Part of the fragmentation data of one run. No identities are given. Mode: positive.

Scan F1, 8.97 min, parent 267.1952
81.070=58, 95.086=63, 107.086=82, 109.101=55, 119.086=60, 121.101=75, 133.101=109, 147.117=166, 161.133=92, 163.148=163, 165.128=56, 177.164=88, 189.164=222, 203.180=175, 207.173=61, 213.163=68, 221.190=152, 231.175=64, 249.185=999

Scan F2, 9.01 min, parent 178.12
91.054=114, 119.049=424, 149.024=152, 150.027=601, 178.123=999

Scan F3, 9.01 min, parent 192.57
100.076=46, 119.049=999, 121.005=352, 128.020=228, 130.010=505, 133.065=152, 144.023=41, 160.022=45

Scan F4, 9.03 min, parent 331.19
81.070=46, 83.050=42, 83.090=36, 93.070=39, 95.086=67, 105.070=83, 107.086=51, 109.101=44, 111.080=151, 111.116=37, 119.086=34, 143.085=70, 145.101=44, 147.081=42, 159.080=72, 169.101=68, 171.117=48, 173.132=39, 174.070=34, 185.096=61, 187.111=56, 189.091=41, 189.128=45, 197.133=60, 211.112=50, 250.244=42, 267.175=55, 271.133=58, 271.164=36, 285.184=88, 299.161=42, 299.197=42, 313.180=146, 313.216=57, 315.323=41, 331.188=999

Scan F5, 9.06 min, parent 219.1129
157.089=82, 158.097=999, 171.105=43, 172.112=526, 173.120=851, 219.113=138

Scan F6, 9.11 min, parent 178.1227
91.054=122, 119.049=422, 150.027=39, 178.123=999

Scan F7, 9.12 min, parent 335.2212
81.070=88, 93.070=57, 95.086=72, 105.070=56, 107.085=81, 109.065=54, 109.101=102, 119.086=86, 121.101=80, 131.085=50, 133.101=112, 137.096=31, 145.101=50, 147.117=57, 151.075=102, 159.117=56, 161.096=85, 163.112=54, 171.117=80, 173.133=75, 175.148=54, 189.128=69, 191.143=55, 197.132=61, 201.127=81, 215.143=99, 219.138=75, 233.154=77, 243.138=113, 261.148=141, 279.159=53, 294.240=31, 299.200=70, 317.174=45, 317.211=167, 335.220=999

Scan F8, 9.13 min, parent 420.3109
79.054=91, 81.070=46, 93.070=119, 94.065=566, 95.049=42, 96.081=776, 107.086=48, 121.065=129, 147.117=42, 150.128=137, 204.139=93, 205.122=130, 222.149=48, 384.289=350, 402.301=999, 420.311=284

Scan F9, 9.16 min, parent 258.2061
81.070=84, 83.086=65, 95.086=69, 97.101=52, 107.086=71, 121.101=56, 163.148=210, 173.133=78, 180.175=218, 181.159=97, 198.185=40, 208.170=53, 226.180=999

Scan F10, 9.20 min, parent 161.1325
91.054=270, 105.070=242, 119.086=362, 133.101=262, 161.133=999

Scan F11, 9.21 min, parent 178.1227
91.054=129, 119.049=429, 150.027=22, 178.123=999

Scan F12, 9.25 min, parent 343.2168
313.169=999, 327.185=392, 328.193=271, 343.217=899

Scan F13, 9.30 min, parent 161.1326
91.054=200, 105.070=146, 119.086=211, 133.101=155, 146.109=17, 161.133=999

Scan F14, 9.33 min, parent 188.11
145.089=200, 160.112=62, 173.084=918, 188.107=999

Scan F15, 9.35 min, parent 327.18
98.984=999, 174.992=175, 327.177=104

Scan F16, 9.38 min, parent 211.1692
79.054=101, 81.070=465, 83.049=45, 83.086=338, 85.065=79, 91.054=155, 93.070=232, 95.086=999, 97.065=175, 97.101=260, 99.081=41, 105.070=159, 107.086=131, 109.101=582, 111.081=86, 111.117=50, 119.086=308, 121.101=80, 123.080=59, 123.117=71, 133.101=345, 135.117=108, 137.096=136, 147.117=171, 149.133=113, 151.112=42, 151.148=169, 175.148=690, 193.159=279, 211.169=161

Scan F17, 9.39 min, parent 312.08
158.096=44, 173.120=219, 193.061=50, 254.036=999, 312.077=262

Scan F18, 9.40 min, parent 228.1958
79.054=49, 81.070=410, 83.086=390, 85.065=61, 91.054=54, 93.070=118, 95.086=999, 97.065=87, 97.101=304, 105.070=73, 107.086=79, 109.101=679, 111.080=119, 111.117=55, 119.086=185, 121.101=66, 123.080=57, 123.117=88, 133.101=239, 135.117=82, 137.096=95, 147.117=132, 149.133=80, 151.112=47, 151.148=133, 175.148=781, 193.159=342, 211.169=121, 228.196=159

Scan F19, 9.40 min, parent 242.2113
79.054=33, 81.070=138, 83.086=84, 91.054=37, 93.070=72, 95.086=236, 97.065=21, 97.101=32, 99.080=14, 100.076=21, 105.070=29, 107.086=46, 109.101=139, 111.080=35, 114.092=15, 119.086=62, 121.101=28, 123.117=24, 133.101=65, 147.117=48, 149.133=24, 175.148=144, 192.175=32, 193.159=38, 210.185=260, 225.185=99, 242.212=999

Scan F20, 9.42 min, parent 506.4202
84.081=74, 362.306=68, 452.388=53, 470.400=205, 488.410=974, 506.421=999

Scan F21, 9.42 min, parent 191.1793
83.086=146, 91.054=42, 93.070=90, 95.085=42, 107.086=223, 109.101=57, 119.086=107, 121.101=289, 133.101=42, 135.117=999, 149.133=103, 191.179=363

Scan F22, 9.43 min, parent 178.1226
91.054=116, 119.049=426, 178.123=999

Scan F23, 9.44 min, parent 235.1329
149.060=41, 175.112=52, 175.148=57, 179.070=999, 189.128=51, 217.123=127, 217.158=48, 235.133=216

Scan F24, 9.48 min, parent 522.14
93.010=999, 95.007=283, 151.052=134, 153.049=51, 185.013=200, 187.010=181, 243.057=40, 245.052=49, 447.346=42

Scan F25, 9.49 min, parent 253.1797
81.070=51, 93.070=52, 95.049=130, 95.085=88, 107.085=61, 109.101=48, 113.060=57, 119.085=56, 123.117=43, 133.101=43, 135.080=108, 175.148=101, 179.106=66, 191.143=123, 197.117=999, 221.154=52, 235.170=134, 253.180=486

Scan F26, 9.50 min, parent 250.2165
127.007=82, 145.017=421, 163.028=999, 168.033=92, 181.038=177, 186.044=393, 204.055=61, 208.206=79

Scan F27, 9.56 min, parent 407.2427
81.070=405, 93.070=425, 95.049=105, 95.085=279, 97.065=108, 105.070=229, 107.085=229, 109.065=118, 109.101=271, 119.086=252, 121.065=95, 121.101=620, 131.085=77, 133.101=78, 135.117=98, 137.096=999, 137.132=75, 145.101=120, 147.044=109, 159.117=86, 161.096=72, 163.112=260, 171.117=111, 173.096=74, 175.113=92, 179.070=100, 181.123=79, 187.112=108, 193.087=78, 195.101=73, 215.107=87, 247.132=103, 265.158=73, 335.237=194, 375.213=73, 407.242=868

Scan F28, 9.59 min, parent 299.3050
109.101=73, 268.263=999, 282.279=135, 299.305=366

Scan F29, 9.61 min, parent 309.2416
79.054=135, 81.070=346, 85.101=125, 91.054=72, 93.070=254, 95.049=132, 95.086=323, 97.065=152, 97.101=134, 99.080=213, 101.060=74, 105.070=173, 107.085=272, 109.101=154, 119.086=207, 121.065=119, 121.101=225, 123.080=120, 123.117=71, 125.096=128, 131.085=167, 133.101=210, 135.080=72, 135.117=124, 137.096=124, 145.101=75, 147.117=73, 149.096=312, 151.112=155, 161.133=75, 165.127=230, 177.091=235, 268.100=140, 277.215=999, 291.195=230, 309.241=695

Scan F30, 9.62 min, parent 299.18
109.101=75, 268.263=999, 282.279=153

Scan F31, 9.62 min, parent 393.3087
93.070=24, 95.085=32, 126.053=360, 268.263=198, 290.245=388, 335.303=511, 393.308=999

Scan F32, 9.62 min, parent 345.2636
79.054=126, 81.070=246, 83.086=99, 85.101=465, 91.054=89, 93.070=221, 95.086=338, 97.101=177, 99.081=143, 105.070=88, 107.086=213, 109.101=154, 113.096=618, 119.086=105, 121.101=364, 125.096=217, 131.085=100, 133.101=98, 135.117=130, 139.112=380, 141.127=199, 147.117=201, 149.096=209, 155.107=140, 165.127=210, 167.107=160, 183.138=227, 185.117=254, 189.112=137, 193.122=112, 203.127=118, 217.143=140, 259.206=127, 277.216=999, 295.226=615, 309.242=351

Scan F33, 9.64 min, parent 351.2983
290.245=999, 336.274=45, 351.298=452

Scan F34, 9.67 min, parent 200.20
83.086=42, 111.117=522, 112.120=999, 200.201=696

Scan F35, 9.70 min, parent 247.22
124.087=999, 247.219=236

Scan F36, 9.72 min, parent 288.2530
88.076=522, 106.086=999, 227.201=236, 288.254=177

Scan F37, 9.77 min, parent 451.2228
224.107=45, 301.133=43, 313.109=87, 313.169=78, 314.104=72, 326.141=217, 327.149=155, 329.130=65, 341.166=287, 343.145=126, 345.199=58, 354.137=133, 358.169=98, 359.176=117, 361.158=61, 369.160=999, 373.192=762, 387.171=68, 401.186=635, 433.213=738, 451.222=622

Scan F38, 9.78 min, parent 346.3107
91.054=14, 95.086=12, 105.070=120, 119.086=27, 133.065=259, 211.206=32, 212.238=209, 346.311=999

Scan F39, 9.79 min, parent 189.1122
83.049=112, 101.060=968, 111.044=962, 129.055=999, 147.065=509

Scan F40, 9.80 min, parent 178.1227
91.054=126, 119.049=422, 178.123=999

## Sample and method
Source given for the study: environmental samples
Acquired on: Q Exactive
Extract: PPL solid phase extraction
Material: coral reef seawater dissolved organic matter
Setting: coral reef
Title: Coral Reef DOM - HRAMP
MassIVE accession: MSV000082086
